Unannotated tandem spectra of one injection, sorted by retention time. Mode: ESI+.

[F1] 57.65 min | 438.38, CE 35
#                m/z (Th)         Abundance [%]
==================================================
1                238.88           12
2                420.74           100

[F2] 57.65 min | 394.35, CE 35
#                m/z (Th)         Abundance [%]
==================================================
1                376.79           100
2                393.96           3

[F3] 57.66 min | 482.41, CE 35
#                m/z (Th)         Abundance [%]
==================================================
1                282.89           43
2                464.80           100

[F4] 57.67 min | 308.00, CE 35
#                m/z (Th)         Abundance [%]
==================================================
1                265.66           2
2                307.70           100

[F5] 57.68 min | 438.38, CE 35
#                m/z (Th)         Abundance [%]
==================================================
1                238.84           12
2                420.18           8
3                420.80           100
4                438.01           3

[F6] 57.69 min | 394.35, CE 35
#                m/z (Th)         Abundance [%]
==================================================
1                194.76           1
2                376.73           100

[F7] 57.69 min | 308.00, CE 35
#                m/z (Th)         Abundance [%]
==================================================
1                265.69           2
2                307.71           100

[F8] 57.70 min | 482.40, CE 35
#                m/z (Th)         Abundance [%]
==================================================
1                282.94           41
2                464.80           100

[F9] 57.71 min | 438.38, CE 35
#                m/z (Th)         Abundance [%]
==================================================
1                238.80           12
2                420.71           100

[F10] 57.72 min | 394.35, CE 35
#                m/z (Th)         Abundance [%]
==================================================
1                376.79           100

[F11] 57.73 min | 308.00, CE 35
#                m/z (Th)         Abundance [%]
==================================================
1                265.73           2
2                307.69           100

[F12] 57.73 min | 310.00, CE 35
#                m/z (Th)         Abundance [%]
==================================================
1                181.97           1
2                233.96           1
3                241.73           1
4                245.99           1
5                248.02           1
6                254.07           1
7                267.68           2
8                268.78           1
9                273.71           1
10               281.74           1
11               289.75           1
12               291.69           1
13               301.99           1
14               309.65           100

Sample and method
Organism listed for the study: Solanum lycopersicum
Acquired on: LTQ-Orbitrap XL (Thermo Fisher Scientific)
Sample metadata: organism: Solanum lycopersicum; ecotype: Micro-Tom; cultivar: Micro-Tom; dev stage: stage 3 fruit; tissue: fruit
Data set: Comparison of tomato fruit metabolites among fruit maturation
Accession: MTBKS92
